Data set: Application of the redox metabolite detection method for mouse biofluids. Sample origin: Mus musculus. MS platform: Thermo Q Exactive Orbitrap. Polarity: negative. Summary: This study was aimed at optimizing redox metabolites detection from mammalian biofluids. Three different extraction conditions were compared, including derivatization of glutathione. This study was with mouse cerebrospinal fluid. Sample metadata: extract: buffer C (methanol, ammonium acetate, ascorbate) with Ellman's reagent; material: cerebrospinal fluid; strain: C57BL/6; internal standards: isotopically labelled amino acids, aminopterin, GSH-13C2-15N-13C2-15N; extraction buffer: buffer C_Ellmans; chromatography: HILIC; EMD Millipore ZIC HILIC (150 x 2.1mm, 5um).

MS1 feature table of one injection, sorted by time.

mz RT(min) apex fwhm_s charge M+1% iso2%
394.940 7.15 3.8e5 5 1 23 -
227.205 7.15 3.6e5 54 - - -
416.957 7.15 3.2e5 3 1 11 -
254.021 7.15 3.0e5 15 - - -
283.268 7.15 2.8e5 44 1 18 -
129.025 7.15 2.4e5 8 - - -
321.993 7.15 2.3e5 3 - - -
191.030 7.15 2.0e5 8 - - -
241.221 7.15 1.9e5 42 - - -
275.019 7.15 1.6e5 3 - - -
278.002 7.15 1.6e5 3 - - -
184.965 7.15 1.5e5 6 - - -
293.181 7.15 1.5e5 27 - - -
333.027 7.15 1.4e5 3 - - -
237.128 7.15 1.1e5 41 - - -
261.986 7.15 1.1e5 3 - - -
269.252 7.15 1.1e5 47 - - -
281.252 7.17 6.5e5 60 - - -
383.054 7.17 4.0e5 27 1 17 -
347.033 7.17 1.9e5 15 - - -
286.924 7.17 1.8e5 30 - - -
197.982 7.17 1.5e5 8 - - -
279.237 7.17 1.3e5 53 - - -
394.961 7.20 9.6e5 8 - - -
257.979 7.20 2.1e5 7 - - -
89.026 7.22 8.9e5 14 1 3 -
111.011 7.22 8.1e5 14 - - -
130.024 7.22 2.0e5 62 - - -
458.910 7.24 2.1e5 51 - - -
105.022 7.25 2.7e6 6 - - -
135.974 7.25 8.7e5 12 - - -
87.011 7.25 6.4e5 12 1 4 -
145.017 7.25 4.6e5 14 - - -
99.011 7.25 4.5e5 11 - - -
101.026 7.25 3.7e5 17 - - -
115.079 7.25 3.1e5 6 - - -
138.989 7.27 2.7e6 6 - - -
426.946 7.27 2.5e6 3 1 17 11
152.992 7.27 2.5e6 6 - - -
169.995 7.27 1.9e6 6 - - -
229.991 7.27 1.7e6 3 1 13 8
350.982 7.27 7.6e5 3 - - -
110.993 7.27 7.3e5 5 - - -
260.998 7.27 6.6e5 3 1 16 -
276.993 7.27 5.6e5 3 - - -
321.991 7.27 5.1e5 3 1 11 -
364.998 7.27 5.0e5 3 - - -
325.190 7.27 3.7e5 32 1 18 8
275.985 7.27 3.6e5 3 - - -
273.982 7.27 3.0e5 3 - - -
311.173 7.27 2.9e5 53 - - -
303.980 7.27 2.9e5 3 - - -
275.018 7.27 2.8e5 3 - - -
416.956 7.27 2.8e5 3 - - -
76.972 7.27 2.8e5 15 - - -
184.965 7.27 2.7e5 6 - - -
339.207 7.27 2.5e5 21 - - -
278.001 7.27 2.4e5 3 - - -
330.052 7.27 2.3e5 23 - - -
363.001 7.27 2.3e5 3 1 23 -
587.005 7.27 2.1e5 3 1 19 -
228.017 7.27 1.9e5 3 - - -
148.997 7.27 1.8e5 6 - - -
395.998 7.27 1.7e5 3 1 28 -
261.985 7.27 1.7e5 3 - - -
409.052 7.27 1.7e5 3 - - -
365.983 7.27 1.6e5 5 - - -
398.964 7.27 1.6e5 3 - - -
93.036 7.27 1.5e5 109 - - -
531.954 7.27 1.3e5 3 - - -
292.970 7.27 1.3e5 3 - - -
332.069 7.27 1.1e5 3 - - -
129.025 7.30 2.5e5 5 - - -
423.005 7.30 1.1e5 6 - - -
85.031 7.32 3.7e5 20 - - -
147.032 7.35 2.3e6 29 - - -
219.179 7.35 1.8e6 133 - - -
91.024 7.35 9.3e5 20 1 3 -
157.126 7.35 7.0e5 30 - - -
143.110 7.35 6.5e5 29 - - -
135.032 7.35 5.1e5 20 - - -
219.036 7.35 4.6e5 14 - - -
115.078 7.35 3.6e5 24 - - -
117.022 7.35 2.8e5 12 - - -
95.982 7.35 1.8e5 109 - - -
218.040 7.35 1.5e5 12 - - -
253.221 7.37 2.2e5 56 - - -
416.956 7.37 2.3e5 5 1 20 11
297.052 7.37 2.1e5 39 - - -
168.084 7.37 1.6e5 102 - - -
282.256 7.37 1.5e5 53 - - -
275.019 7.37 1.4e5 5 1 18 -
260.998 7.39 4.1e5 5 1 14 6
276.993 7.39 2.1e5 5 - - -
587.006 7.39 2.0e5 5 1 22 -
790.959 7.40 2.7e6 5 1 34 23
426.946 7.40 1.5e6 5 1 16 14
229.991 7.40 8.6e5 3 1 9 9
350.983 7.40 3.6e5 5 - - -
364.999 7.40 3.0e5 5 - - -
197.998 7.40 2.9e5 6 - - -
321.992 7.40 2.7e5 5 1 17 -
305.038 7.40 2.5e5 18 1 10 -
105.024 7.40 2.2e5 6 - - -
303.981 7.40 1.9e5 3 1 12 -
184.965 7.40 1.9e5 6 - - -
366.020 7.40 1.9e5 3 - - -
275.985 7.40 1.9e5 5 - - -
278.002 7.40 1.5e5 3 - - -
363.001 7.40 1.5e5 5 1 18 -
100.988 7.40 1.5e5 6 - - -
273.982 7.40 1.4e5 5 - - -
94.985 7.40 1.3e5 6 - - -
261.986 7.40 1.2e5 3 - - -
275.006 7.44 4.2e5 21 - - -
87.010 7.45 6.4e5 8 - - -
120.072 7.45 1.6e5 18 - - -
166.057 7.45 1.5e5 42 - - -
365.973 7.45 1.1e5 5 - - -
190.096 7.50 4.8e5 18 - - -
178.994 7.50 2.6e5 11 - - -
151.063 7.50 1.8e5 20 - - -
426.941 7.52 1.6e6 4 1 17 14
260.995 7.52 4.9e5 3 1 17 -
276.990 7.52 2.9e5 3 - - -
321.988 7.52 2.9e5 3 - - -
586.998 7.52 2.1e5 4 1 21 -
275.015 7.52 1.6e5 4 - - -
277.998 7.52 1.5e5 3 - - -
138.987 7.52 1.8e6 6 - - -
229.988 7.52 1.2e6 3 1 12 10
350.978 7.52 4.4e5 3 - - -
364.994 7.52 4.4e5 4 - - -
416.951 7.52 3.9e5 4 - - -
121.031 7.52 3.1e5 15 - - -
275.982 7.52 2.9e5 3 - - -
812.930 7.52 2.2e5 4 - - -
303.977 7.52 2.2e5 3 - - -
341.979 7.52 2.1e5 20 - - -
273.978 7.52 2.1e5 3 - - -
362.996 7.52 1.9e5 4 - - -
332.065 7.52 1.9e5 4 1 17 -
365.977 7.52 1.8e5 5 - - -
98.744 7.52 1.2e5 6 - - -
124.996 7.52 1.1e5 12 - - -
87.010 7.55 5.7e5 9 1 6 -
145.016 7.55 4.5e5 14 - - -
130.016 7.57 5.2e5 17 - - -
180.069 7.57 1.7e5 20 - - -
409.047 7.59 2.5e5 4 - - -
152.990 7.62 2.6e6 6 - - -
426.941 7.62 2.3e6 4 1 15 11
169.993 7.62 2.2e6 6 1 5 -
229.988 7.62 1.9e6 3 1 12 9
135.031 7.62 1.3e6 9 - - -
260.995 7.62 9.3e5 4 1 14 10
350.979 7.62 9.2e5 3 1 15 -
110.992 7.62 6.2e5 6 - - -
364.995 7.62 6.2e5 4 - - -
155.002 7.62 6.1e5 6 - - -
321.988 7.62 5.4e5 4 1 14 -
276.990 7.62 5.3e5 4 - - -
199.986 7.62 4.5e5 120 - - -
275.982 7.62 3.9e5 4 - - -
303.977 7.62 3.5e5 4 - - -
273.979 7.62 3.5e5 3 - - -
416.951 7.62 3.2e5 5 1 15 19
277.998 7.62 3.1e5 3 - - -
362.997 7.62 2.4e5 4 1 18 -
586.998 7.62 2.4e5 5 - - -
261.982 7.62 2.3e5 3 - - -
812.930 7.62 2.2e5 4 - - -
275.016 7.62 2.1e5 4 1 15 -
184.963 7.62 2.0e5 6 - - -
98.744 7.62 2.0e5 4 - - -
301.014 7.62 1.6e5 3 - - -
200.020 7.62 1.6e5 6 - - -
365.978 7.62 1.6e5 4 - - -
398.960 7.62 1.5e5 4 - - -
196.988 7.62 1.4e5 90 - - -
151.982 7.62 1.3e5 6 - - -
232.976 7.62 1.3e5 3 - - -
228.015 7.62 1.3e5 3 - - -
154.986 7.62 1.2e5 4 - - -
196.981 7.62 1.2e5 6 - - -
99.010 7.65 4.1e5 18 - - -
101.025 7.65 3.3e5 11 - - -
341.836 7.65 1.4e5 7 - - -
270.949 7.70 1.8e6 15 1 7 94
198.992 7.70 7.4e5 56 - - -
130.016 7.70 5.2e5 11 - - -
80.918 7.70 2.5e5 23 - - -
78.920 7.70 2.4e5 18 - - -
100.987 7.70 2.2e5 29 - - -
101.062 7.70 1.7e5 105 - - -
365.986 7.70 1.6e5 4 - - -
153.995 7.70 1.5e5 5 - - -
138.988 7.73 1.1e6 6 - - -
229.990 7.73 8.8e5 3 1 11 12
260.997 7.73 5.8e5 3 1 10 13
350.981 7.73 4.3e5 3 - - -
276.992 7.73 3.9e5 3 - - -
197.978 7.73 3.6e5 6 - - -
364.997 7.73 3.5e5 3 - - -
197.997 7.73 3.2e5 5 - - -
198.000 7.73 2.6e5 6 - - -
321.990 7.73 2.6e5 3 - - -
587.002 7.73 2.3e5 3 - - -
80.966 7.73 2.0e5 48 - - -
181.994 7.73 2.0e5 41 - - -
275.984 7.73 2.0e5 3 - - -
812.935 7.73 1.9e5 5 - - -
428.939 7.73 1.8e5 3 - - -
198.008 7.73 1.8e5 5 - - -
273.981 7.73 1.8e5 3 - - -
152.983 7.73 1.7e5 35 - - -
154.017 7.73 1.7e5 47 - - -
362.999 7.73 1.7e5 3 - - -
303.979 7.73 1.7e5 3 - - -
275.017 7.73 1.6e5 3 - - -
295.889 7.73 1.6e5 9 - - -
278.000 7.73 1.5e5 3 - - -
98.744 7.73 1.5e5 5 - - -
185.114 7.73 1.4e5 153 - - -
297.886 7.73 1.3e5 9 - - -
398.963 7.73 1.2e5 3 - - -
261.984 7.73 1.2e5 3 - - -
273.950 7.75 1.1e5 19 - - -
101.025 7.78 3.7e5 8 - - -
85.030 7.78 3.3e5 8 - - -
76.971 7.78 2.8e5 18 - - -
380.990 7.80 2.1e5 24 - - -
111.010 7.80 1.0e6 16 - - -
99.009 7.80 7.9e5 7 1 5 -
121.031 7.80 3.1e5 18 - - -
112.989 7.83 2.1e5 15 - - -
98.968 7.85 2.5e5 7 - - -
416.951 7.87 3.0e5 9 1 28 8
275.015 7.87 2.0e5 3 1 30 -
229.988 7.88 2.6e6 3 1 10 11
426.940 7.88 2.5e6 3 1 12 13
260.994 7.88 1.3e6 3 1 11 9
350.978 7.88 9.4e5 3 1 22 14
276.989 7.88 7.9e5 3 - - -
321.987 7.88 6.8e5 3 1 9 -
122.992 7.88 6.0e5 6 - - -
178.993 7.88 5.5e5 6 - - -
273.978 7.88 5.4e5 3 - - -
812.930 7.88 5.4e5 6 - - -
275.981 7.88 5.1e5 3 - - -
303.976 7.88 4.7e5 3 - - -
87.886 7.88 3.9e5 4 - - -
364.993 7.88 3.6e5 3 - - -
586.998 7.88 3.6e5 9 1 24 -
148.995 7.88 3.5e5 6 - - -
184.962 7.88 3.0e5 6 - - -
261.982 7.88 3.0e5 3 - - -
98.744 7.88 2.8e5 6 - - -
458.913 7.88 2.8e5 3 1 17 -
398.958 7.88 2.8e5 3 - - -
87.884 7.88 2.7e5 6 - - -
193.009 7.88 2.7e5 6 - - -
277.997 7.88 2.6e5 3 - - -
362.996 7.88 2.4e5 3 1 19 -
301.013 7.88 2.2e5 4 - - -
409.046 7.88 2.0e5 3 - - -
531.947 7.88 2.0e5 3 - - -
227.007 7.88 1.7e5 4 - - -
151.982 7.88 1.6e5 9 - - -
365.978 7.88 1.5e5 3 - - -
410.962 7.88 1.4e5 3 - - -
292.966 7.88 1.4e5 3 - - -
625.956 7.88 1.4e5 7 1 23 -
584.982 7.88 1.3e5 7 - - -
381.972 7.88 1.3e5 3 - - -
154.986 7.88 1.3e5 6 - - -
185.970 7.88 1.2e5 6 - - -
381.052 7.88 1.2e5 10 - - -
379.009 7.88 1.2e5 3 - - -
151.996 7.88 1.1e5 50 - - -
91.023 7.90 7.5e5 4 - - -
406.968 7.90 1.1e5 9 - - -
96.971 7.92 1.4e6 7 - - -
98.968 7.92 6.2e5 4 - - -
85.030 7.92 4.9e5 9 - - -
135.972 7.95 9.9e5 19 - - -
136.034 7.95 5.9e5 6 - - -
101.025 7.95 4.9e5 18 - - -
363.040 7.95 3.6e5 15 1 13 -
578.954 7.95 1.3e5 11 1 34 -
382.969 7.97 4.2e5 25 1 18 12
355.055 7.97 3.5e5 9 - - -
229.999 7.97 2.6e5 21 1 26 -
143.000 7.97 1.6e6 19 1 7 -
99.009 7.97 1.5e6 9 - - -
307.050 7.97 1.3e6 10 1 11 -
208.988 7.97 1.3e6 19 - - -
111.009 7.97 1.2e6 6 - - -
226.014 7.97 6.1e5 15 - - -
167.022 7.97 5.3e5 16 - - -
210.985 7.97 4.2e5 27 1 9 -
337.061 7.97 3.9e5 8 - - -
306.054 7.97 3.3e5 10 - - -
213.984 7.97 2.7e5 43 - - -
218.033 7.97 1.9e5 68 - - -
394.934 7.97 1.7e5 6 - - -
160.993 7.97 1.6e5 18 - - -
133.016 7.97 1.6e5 40 - - -
336.064 7.97 1.1e5 9 - - -
94.981 8.00 2.7e6 10 - - -
147.031 8.00 2.4e6 25 - - -
96.970 8.00 1.5e6 4 - - -
135.028 8.00 8.8e5 6 - - -
209.033 8.00 5.9e5 106 - - -
228.010 8.00 2.4e5 12 - - -
244.025 8.00 2.1e5 24 - - -
201.053 8.00 1.7e5 15 - - -
215.034 8.00 1.6e5 16 - - -
135.023 8.00 1.1e5 6 - - -
103.004 8.02 1.2e6 7 - - -
92.929 8.02 3.0e5 19 - - -
137.035 8.02 2.1e5 16 - - -
175.026 8.05 1.8e6 7 - - -
586.996 8.05 5.7e5 4 1 24 10
332.064 8.05 4.8e5 3 - - -
178.993 8.05 4.5e5 6 - - -
85.030 8.05 4.2e5 12 - - -
416.949 8.05 3.4e5 4 1 22 -
362.995 8.05 3.3e5 4 - - -
197.810 8.05 3.1e5 28 - - -
391.035 8.05 2.9e5 4 1 20 -
275.014 8.05 2.8e5 4 - - -
148.995 8.05 2.5e5 6 - - -
531.946 8.05 1.9e5 4 - - -
390.051 8.05 1.2e5 3 - - -
199.807 8.05 1.2e5 30 - - -
302.054 8.05 1.1e5 4 - - -
426.939 8.07 1.7e6 4 1 18 12
260.994 8.07 8.9e5 4 1 12 9
276.989 8.07 5.4e5 4 - - -
321.987 8.07 3.1e5 3 - - -
458.912 8.07 2.2e5 4 - - -
398.958 8.07 1.6e5 3 - - -
625.954 8.07 1.4e5 6 - - -
365.977 8.07 1.4e5 3 - - -
277.997 8.07 1.2e5 3 - - -
261.982 8.07 1.2e5 4 - - -
584.980 8.07 1.1e5 4 - - -
169.993 8.07 1.6e6 6 - - -
335.046 8.07 1.6e6 18 1 11 -
229.988 8.07 8.6e5 3 - - -
98.968 8.07 6.7e5 12 - - -
350.977 8.07 5.0e5 3 1 15 -
334.050 8.07 4.1e5 17 - - -
364.993 8.07 3.2e5 4 - - -
353.057 8.07 3.0e5 16 - - -
365.057 8.07 3.0e5 16 1 14 12
195.813 8.07 2.2e5 30 - - -
303.976 8.07 2.1e5 4 - - -
275.981 8.07 2.0e5 3 - - -
409.045 8.07 1.9e5 4 - - -
273.977 8.07 1.8e5 3 - - -
160.844 8.07 1.4e5 19 - - -
311.002 8.07 1.2e5 10 - - -
562.959 8.07 1.2e5 16 - - -
410.961 8.07 1.2e5 3 - - -
162.841 8.07 1.1e5 22 - - -
167.046 8.07 1.1e5 18 - - -
309.066 8.10 1.6e6 13 1 11 3
278.059 8.10 1.4e6 12 1 23 29
136.034 8.10 1.2e6 12 - - -
89.025 8.10 9.2e5 13 - - -
327.060 8.10 7.4e5 16 1 18 -
135.027 8.10 6.9e5 6 - - -
117.020 8.10 4.6e5 31 - - -
308.070 8.10 4.2e5 12 - - -
135.039 8.10 4.0e5 6 - - -
226.989 8.10 2.4e5 3 - - -
192.991 8.10 2.2e5 19 - - -
227.008 8.10 2.2e5 3 - - -
339.077 8.10 1.8e5 13 1 13 -
239.006 8.10 1.5e5 18 - - -
357.071 8.10 1.1e5 12 - - -
352.074 8.10 1.1e5 13 - - -
94.982 8.12 2.5e6 6 - - -
99.010 8.12 1.2e6 7 - - -
135.035 8.12 9.3e5 6 - - -
226.016 8.12 5.1e5 10 - - -
321.002 8.12 4.3e5 15 - - -
75.009 8.12 2.3e5 19 - - -
167.990 8.12 1.7e5 18 - - -
316.994 8.12 1.1e5 16 - - -
173.011 8.15 2.1e6 7 - - -
96.971 8.15 1.4e6 6 - - -
111.010 8.15 8.7e5 7 - - -
115.005 8.15 8.6e5 6 - - -
209.033 8.15 4.9e5 7 - - -
281.055 8.15 3.7e5 10 1 11 -
166.046 8.15 3.5e5 7 - - -
128.037 8.15 2.8e5 7 - - -
